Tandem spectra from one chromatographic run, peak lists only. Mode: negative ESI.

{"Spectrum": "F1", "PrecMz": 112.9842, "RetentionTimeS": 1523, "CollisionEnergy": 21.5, "m_z": [68.9943,112.9842], "int": [100,10]}

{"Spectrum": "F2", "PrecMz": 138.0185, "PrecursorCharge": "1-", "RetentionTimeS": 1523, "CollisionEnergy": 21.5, "m_z": [94.0364,96.9583,108.0200,138.0185], "int": [2,1,10,100]}

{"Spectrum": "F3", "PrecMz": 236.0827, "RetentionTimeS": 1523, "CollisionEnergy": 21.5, "m_z": [87.9241,91.9301,103.9189,107.9250,135.9928,145.9295,146.9378,162.8925,174.0087,176.0244,178.0400,190.9275,203.8657,203.9406,204.9407,236.0834], "int": [5,27,27,9,8,11,6,7,27,83,100,10,6,16,11,14]}

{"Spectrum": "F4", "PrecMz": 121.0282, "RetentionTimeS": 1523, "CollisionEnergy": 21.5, "m_z": [72.8773,86.0238,94.0284,102.9386,121.0282], "int": [2,2,3,2,100]}

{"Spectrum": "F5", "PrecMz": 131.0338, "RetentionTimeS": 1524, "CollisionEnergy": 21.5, "m_z": [59.0122,85.0642,87.0438,98.9373,99.9242,113.0232,113.9248,131.0336], "int": [6,18,43,5,37,6,100,25]}

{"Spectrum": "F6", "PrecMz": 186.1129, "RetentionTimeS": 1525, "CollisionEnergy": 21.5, "m_z": [59.0121,83.8738,90.1210,123.1192,125.0960,131.0921,139.8886,142.0936,142.8971,158.8920,186.1128], "int": [3,2,3,2,52,2,5,3,26,36,100]}

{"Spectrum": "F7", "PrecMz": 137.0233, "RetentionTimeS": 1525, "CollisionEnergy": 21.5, "m_z": [93.0331,108.0203,137.0234], "int": [94,20,100]}

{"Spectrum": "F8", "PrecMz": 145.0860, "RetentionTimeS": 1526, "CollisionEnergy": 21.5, "m_z": [83.0488,99.9242,100.9322,101.9326,115.9194,116.9194,116.9272], "int": [5,4,53,5,100,10,5]}

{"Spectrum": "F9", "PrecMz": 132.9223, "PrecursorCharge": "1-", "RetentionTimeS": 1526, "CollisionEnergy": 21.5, "m_z": [100.9322,115.9194,132.9223], "int": [7,100,18]}

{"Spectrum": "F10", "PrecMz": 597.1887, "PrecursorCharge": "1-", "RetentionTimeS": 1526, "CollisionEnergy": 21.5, "m_z": [100.9321,112.9842,115.9193,158.9745], "int": [18,15,38,100]}

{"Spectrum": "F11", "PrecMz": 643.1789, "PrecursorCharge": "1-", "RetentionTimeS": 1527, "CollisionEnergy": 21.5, "m_z": [69.9272,69.9311,100.9322,115.9194,158.9745], "int": [7,34,21,43,100]}

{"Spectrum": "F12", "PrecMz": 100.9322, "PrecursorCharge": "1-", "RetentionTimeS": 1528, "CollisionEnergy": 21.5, "m_z": [83.9293,100.9322], "int": [1,100]}

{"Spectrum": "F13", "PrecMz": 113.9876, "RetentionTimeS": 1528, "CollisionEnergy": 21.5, "m_z": [68.9943,69.9976,97.9300,113.9878], "int": [100,85,13,17]}

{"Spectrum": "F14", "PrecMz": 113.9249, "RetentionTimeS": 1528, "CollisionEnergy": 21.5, "m_z": [59.0486,68.9942,69.9378,69.9976,97.9297,113.9249], "int": [4,98,15,82,11,100]}

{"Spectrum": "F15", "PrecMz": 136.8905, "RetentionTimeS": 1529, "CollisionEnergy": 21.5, "m_z": [93.0332,108.0204,136.8906], "int": [31,3,100]}

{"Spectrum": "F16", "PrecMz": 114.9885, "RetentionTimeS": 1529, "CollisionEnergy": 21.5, "m_z": [68.9942,97.9299,99.9244], "int": [34,17,100]}

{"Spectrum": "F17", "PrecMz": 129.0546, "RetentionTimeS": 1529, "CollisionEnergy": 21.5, "m_z": [84.9835,85.0281,87.9927,99.9243,101.0228,109.8855,129.0548], "int": [28,100,24,73,53,26,34]}

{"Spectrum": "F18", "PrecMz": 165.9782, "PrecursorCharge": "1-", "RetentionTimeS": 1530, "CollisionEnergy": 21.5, "m_z": [57.9744,122.0312,123.9446,134.0065,159.9299,165.9781], "int": [1,1,1,1,1,100]}

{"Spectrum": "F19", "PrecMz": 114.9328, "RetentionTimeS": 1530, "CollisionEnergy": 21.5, "m_z": [68.9943,70.0639,70.0683,97.9300,99.9244,114.9327], "int": [27,6,4,11,56,100]}

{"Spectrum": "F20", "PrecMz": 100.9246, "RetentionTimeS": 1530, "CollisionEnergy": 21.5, "m_z": [57.0332,100.9246], "int": [1,100]}

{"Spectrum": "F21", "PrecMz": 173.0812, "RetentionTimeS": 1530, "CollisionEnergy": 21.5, "m_z": [54.9042,59.0123,99.9244,111.0802,112.0843,115.9192,116.9270,125.9281,127.1120,129.0544,129.0907,129.8779,145.0347,156.8939,173.0810], "int": [3,8,9,45,4,7,8,3,3,5,4,38,5,4,100]}

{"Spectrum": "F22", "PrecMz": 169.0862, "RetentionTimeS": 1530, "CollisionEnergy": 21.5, "m_z": [71.0486,97.0645,125.0593,125.0958,133.1077,169.0860], "int": [5,9,9,100,4,40]}

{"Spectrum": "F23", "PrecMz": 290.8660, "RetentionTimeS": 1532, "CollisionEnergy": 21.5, "m_z": [112.9842,164.8882,258.8757], "int": [4,8,100]}

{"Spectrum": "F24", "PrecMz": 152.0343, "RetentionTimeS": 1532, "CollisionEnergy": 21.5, "m_z": [71.0533,71.0587,71.0622,91.9299,92.9276,120.8954,122.0358,152.0343], "int": [7,11,8,14,5,5,4,100]}

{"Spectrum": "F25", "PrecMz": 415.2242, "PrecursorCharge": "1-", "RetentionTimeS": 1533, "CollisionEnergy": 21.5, "m_z": [112.9842,191.1078,199.9614,231.7632,233.8415,290.0291], "int": [100,80,74,74,74,86]}

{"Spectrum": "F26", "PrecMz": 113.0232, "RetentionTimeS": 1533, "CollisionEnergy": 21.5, "m_z": [68.9942], "int": [100]}

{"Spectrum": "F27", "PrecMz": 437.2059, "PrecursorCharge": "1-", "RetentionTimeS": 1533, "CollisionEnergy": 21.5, "m_z": [68.9942,112.9843], "int": [9,100]}

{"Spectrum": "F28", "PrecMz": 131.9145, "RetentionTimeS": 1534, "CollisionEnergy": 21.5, "m_z": [99.9243,100.9319,115.9194], "int": [7,6,100]}

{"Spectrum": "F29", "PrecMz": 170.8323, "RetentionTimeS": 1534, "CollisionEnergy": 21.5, "m_z": [64.9619,70.0481,103.9869,110.9305,112.9842,127.0389,127.0752,127.1114,170.8324], "int": [5,4,6,4,8,5,58,6,100]}

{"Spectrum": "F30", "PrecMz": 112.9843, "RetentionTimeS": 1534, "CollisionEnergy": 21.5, "m_z": [68.9942,112.9842], "int": [100,10]}

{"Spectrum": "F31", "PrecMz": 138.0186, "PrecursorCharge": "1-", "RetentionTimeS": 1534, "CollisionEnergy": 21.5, "m_z": [53.0413,94.0367,108.0201,109.8964,138.0184], "int": [1,3,11,3,100]}

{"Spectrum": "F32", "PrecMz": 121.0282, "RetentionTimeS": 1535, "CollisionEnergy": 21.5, "m_z": [68.9123,94.0284,121.0282], "int": [61,5,100]}

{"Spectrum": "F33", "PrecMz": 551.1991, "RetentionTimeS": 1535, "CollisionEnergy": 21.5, "m_z": [68.9942,70.0336,112.9843], "int": [10,12,100]}

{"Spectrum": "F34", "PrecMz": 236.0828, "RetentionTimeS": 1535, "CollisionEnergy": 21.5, "m_z": [52.9820,84.0810,87.9236,91.9299,103.9186,107.9253,108.8800,145.9297,146.9372,161.8839,162.8923,174.0089,176.0244,178.0399,190.9275,203.8647,203.9402,204.9390,236.0832], "int": [5,4,9,20,31,7,5,12,8,7,9,27,73,100,9,5,16,23,22]}

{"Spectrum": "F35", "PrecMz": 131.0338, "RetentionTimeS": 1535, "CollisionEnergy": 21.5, "m_z": [52.9046,77.9312,85.0642,87.0437,98.9545,99.9244,113.0232,113.9249,131.0334], "int": [6,6,16,39,5,38,9,100,22]}

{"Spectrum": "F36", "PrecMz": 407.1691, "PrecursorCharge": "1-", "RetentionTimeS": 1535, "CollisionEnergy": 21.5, "m_z": [71.0533,71.0584,71.0622,112.9842], "int": [5,13,8,100]}

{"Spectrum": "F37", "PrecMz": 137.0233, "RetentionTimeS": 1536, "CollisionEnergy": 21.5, "m_z": [52.9717,93.0331,108.0202,137.0235], "int": [6,100,11,96]}

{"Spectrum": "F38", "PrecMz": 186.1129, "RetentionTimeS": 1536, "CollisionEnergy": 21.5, "m_z": [83.8738,90.0128,97.9137,125.0958,139.8881,141.9049,142.8970,158.8920,186.1127], "int": [3,2,3,59,9,5,26,43,100]}

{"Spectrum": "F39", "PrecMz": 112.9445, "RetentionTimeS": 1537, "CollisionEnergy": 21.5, "m_z": [68.9942], "int": [100]}

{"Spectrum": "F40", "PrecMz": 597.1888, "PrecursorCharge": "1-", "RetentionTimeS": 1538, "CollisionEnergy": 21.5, "m_z": [100.9322,112.9839,115.9194,158.9745], "int": [19,18,55,100]}

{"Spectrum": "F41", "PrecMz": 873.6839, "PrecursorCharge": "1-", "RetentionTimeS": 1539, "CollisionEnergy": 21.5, "m_z": [109.0811,134.1492,558.0270,797.4701], "int": [77,91,100,95]}

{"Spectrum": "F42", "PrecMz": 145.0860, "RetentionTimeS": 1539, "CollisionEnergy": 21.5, "m_z": [83.0488,99.9244,100.9322,101.0593,101.9325,115.9194,116.9195,145.0855], "int": [6,5,43,6,5,100,11,4]}

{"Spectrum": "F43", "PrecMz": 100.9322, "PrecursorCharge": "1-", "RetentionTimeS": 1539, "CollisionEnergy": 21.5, "m_z": [66.9925,83.8938,100.9322], "int": [1,1,100]}

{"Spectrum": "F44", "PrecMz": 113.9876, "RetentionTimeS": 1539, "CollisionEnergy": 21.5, "m_z": [68.9943,69.9976,97.9299,113.9877], "int": [100,82,14,16]}

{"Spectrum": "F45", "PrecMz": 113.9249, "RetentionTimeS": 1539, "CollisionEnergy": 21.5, "m_z": [59.0487,68.9943,69.9976,97.9300,113.9249], "int": [5,99,87,12,100]}

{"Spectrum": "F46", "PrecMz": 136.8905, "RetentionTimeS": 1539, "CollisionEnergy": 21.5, "m_z": [93.0332,108.8985,136.8905], "int": [18,2,100]}

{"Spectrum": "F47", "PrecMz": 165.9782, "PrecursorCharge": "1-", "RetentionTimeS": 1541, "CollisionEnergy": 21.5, "m_z": [50.9475,134.0056,147.8935,150.0078,165.9781], "int": [1,1,1,1,100]}

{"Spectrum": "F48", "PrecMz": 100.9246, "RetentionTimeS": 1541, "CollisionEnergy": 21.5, "m_z": [99.9244,100.8948,100.9017,100.9246,100.9322,100.9658,101.0227], "int": [35,1,1,46,100,1,1]}

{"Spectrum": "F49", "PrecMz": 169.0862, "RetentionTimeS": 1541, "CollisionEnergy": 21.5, "m_z": [69.9293,71.0485,94.8719,97.0643,103.0531,125.0596,125.0959,169.0858], "int": [53,10,6,12,5,13,100,56]}

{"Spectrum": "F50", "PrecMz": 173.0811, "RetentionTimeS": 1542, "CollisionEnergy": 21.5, "m_z": [57.0330,58.0225,59.0123,70.9112,99.9245,111.0801,115.9192,116.9271,127.1117,129.0905,129.8780,173.0811], "int": [5,3,6,18,8,48,3,7,7,5,16,100]}

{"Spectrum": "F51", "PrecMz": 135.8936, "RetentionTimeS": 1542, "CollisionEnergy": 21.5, "m_z": [50.7765,64.1067,70.5172,93.0332,117.5478,135.8935], "int": [4,5,29,5,4,100]}

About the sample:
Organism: Solanum lycopersicum
MS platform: Thermo Q Exactive Plus Orbitrap
Preparation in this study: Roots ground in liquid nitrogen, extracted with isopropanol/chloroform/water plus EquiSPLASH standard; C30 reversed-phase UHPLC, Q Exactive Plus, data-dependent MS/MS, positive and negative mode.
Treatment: control (no waterlogging)
Extract: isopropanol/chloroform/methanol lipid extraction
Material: roots
Strain: Moneymaker
Method: C30 reversed phase, negative mode
Title: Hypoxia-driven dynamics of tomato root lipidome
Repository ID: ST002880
